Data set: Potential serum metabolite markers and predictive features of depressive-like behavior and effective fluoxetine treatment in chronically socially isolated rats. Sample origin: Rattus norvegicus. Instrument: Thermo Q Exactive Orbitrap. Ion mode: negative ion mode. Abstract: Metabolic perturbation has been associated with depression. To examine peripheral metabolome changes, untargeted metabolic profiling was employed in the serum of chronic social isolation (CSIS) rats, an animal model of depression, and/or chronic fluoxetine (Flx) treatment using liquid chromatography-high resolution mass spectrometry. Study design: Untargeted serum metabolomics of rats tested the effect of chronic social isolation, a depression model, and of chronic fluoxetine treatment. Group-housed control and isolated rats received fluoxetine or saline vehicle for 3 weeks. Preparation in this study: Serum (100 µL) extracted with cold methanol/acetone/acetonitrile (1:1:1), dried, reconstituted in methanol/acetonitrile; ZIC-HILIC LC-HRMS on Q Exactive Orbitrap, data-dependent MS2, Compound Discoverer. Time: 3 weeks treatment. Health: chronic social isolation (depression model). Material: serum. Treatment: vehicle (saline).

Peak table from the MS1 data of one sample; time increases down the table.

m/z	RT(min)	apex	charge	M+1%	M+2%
157.0155	6.61	1.1e5	-	-	-
280.6222	6.61	9.8e4	-	-	-
265.1478	6.61	9.5e4	-	-	-
162.8951	6.61	8.8e4	-	-	-
278.6062	6.61	8.8e4	-	-	-
278.0702	6.61	7.1e4	-	-	-
345.0397	6.61	7.0e4	-	-	-
115.0050	6.61	6.5e4	-	-	-
110.9771	6.61	5.9e4	-	-	-
89.0153	6.61	4.9e4	-	-	-
264.0547	6.61	4.9e4	-	-	-
103.0048	6.61	4.6e4	-	-	-
201.0234	6.61	4.5e4	-	-	-
205.0360	6.61	4.4e4	-	-	-
63.9925	6.61	4.2e4	-	-	-
311.1686	6.61	4.2e4	-	-	-
283.1033	6.61	3.1e4	-	-	-
96.9610	6.61	3.0e4	-	-	-
62.9853	6.61	2.9e4	-	-	-
277.0540	6.61	2.9e4	-	-	-
61.9865	6.61	2.8e4	-	-	-
94.9817	6.61	2.8e4	-	-	-
202.0727	6.61	2.3e4	-	-	-
168.0160	6.61	2.2e4	-	-	-
117.9300	6.61	2.2e4	-	-	-
137.9879	6.61	2.2e4	-	-	-
200.0572	6.61	2.2e4	-	-	-
232.9320	6.61	2.0e4	-	-	-
126.9063	6.61	2.0e4	-	-	-
133.9930	6.61	1.9e4	-	-	-
79.9565	6.61	1.6e4	-	-	-
240.9792	6.61	1.4e4	-	-	-
233.1549	6.61	1.3e4	-	-	-
172.0626	6.61	1.3e4	-	-	-
222.0810	6.67	4.3e5	-	-	-
89.0224	6.67	3.0e5	-	-	-
164.0398	6.67	2.6e5	-	-	-
215.0334	6.67	2.3e5	1	9	33
269.0878	6.67	2.2e5	-	-	-
376.6431	6.67	2.1e5	2	49	-
155.8753	6.67	2.0e5	-	-	-
136.8644	6.67	1.9e5	-	-	-
209.0570	6.67	1.5e5	-	-	-
209.0591	6.67	1.4e5	-	-	-
199.0293	6.67	8.7e4	-	-	-
230.9972	6.67	8.2e4	-	-	-
259.0393	6.67	8.0e4	-	-	-
425.1469	6.67	7.4e4	-	-	-
177.0413	6.67	7.4e4	-	-	-
89.0027	6.67	7.3e4	-	-	-
160.8980	6.67	7.1e4	-	-	-
243.0182	6.67	6.8e4	-	-	-
277.0735	6.67	6.8e4	-	-	-
324.9655	6.67	6.7e4	-	-	-
300.0393	6.67	6.0e4	-	-	-
157.0124	6.67	5.7e4	-	-	-
325.1841	6.67	5.0e4	-	-	-
130.0885	6.67	4.9e4	-	-	-
263.0229	6.67	4.9e4	-	-	-
291.1085	6.67	4.6e4	-	-	-
326.9621	6.67	4.6e4	-	-	-
102.9580	6.67	4.0e4	-	-	-
309.1740	6.67	3.8e4	-	-	-
159.8704	6.67	3.2e4	-	-	-
100.0050	6.67	3.0e4	-	-	-
310.0966	6.67	3.0e4	-	-	-
144.9606	6.67	2.8e4	-	-	-
164.8919	6.67	2.7e4	-	-	-
92.9287	6.67	2.5e4	-	-	-
173.0075	6.67	2.5e4	-	-	-
204.0883	6.67	2.3e4	-	-	-
129.9769	6.67	2.3e4	-	-	-
170.8342	6.67	2.3e4	-	-	-
280.0865	6.67	2.2e4	-	-	-
191.0569	6.67	2.1e4	-	-	-
350.0989	6.67	2.1e4	-	-	-
185.0132	6.67	1.9e4	-	-	-
154.9973	6.67	1.6e4	-	-	-
325.0954	6.67	1.5e4	-	-	-
138.9718	6.67	1.5e4	-	-	-
174.0027	6.67	1.5e4	-	-	-
140.0001	6.67	1.5e4	-	-	-
204.9447	6.67	1.4e4	-	-	-
165.0315	6.67	1.2e4	-	-	-
98.0257	6.67	1.1e4	-	-	-
134.8662	6.72	5.1e5	-	-	-
162.8401	6.72	2.2e5	-	-	-
160.8430	6.72	2.0e5	-	-	-
173.0940	6.72	1.2e5	-	-	-
168.0345	6.72	1.1e5	-	-	-
157.8732	6.72	1.1e5	-	-	-
178.8813	6.72	9.0e4	-	-	-
163.9093	6.72	8.6e4	-	-	-
790.5392	6.72	7.6e4	-	-	-
164.8370	6.72	7.2e4	-	-	-
792.5548	6.72	6.2e4	-	-	-
197.0133	6.72	6.1e4	-	-	-
72.9932	6.72	5.4e4	-	-	-
180.8797	6.72	5.2e4	-	-	-
165.9070	6.72	4.9e4	-	-	-
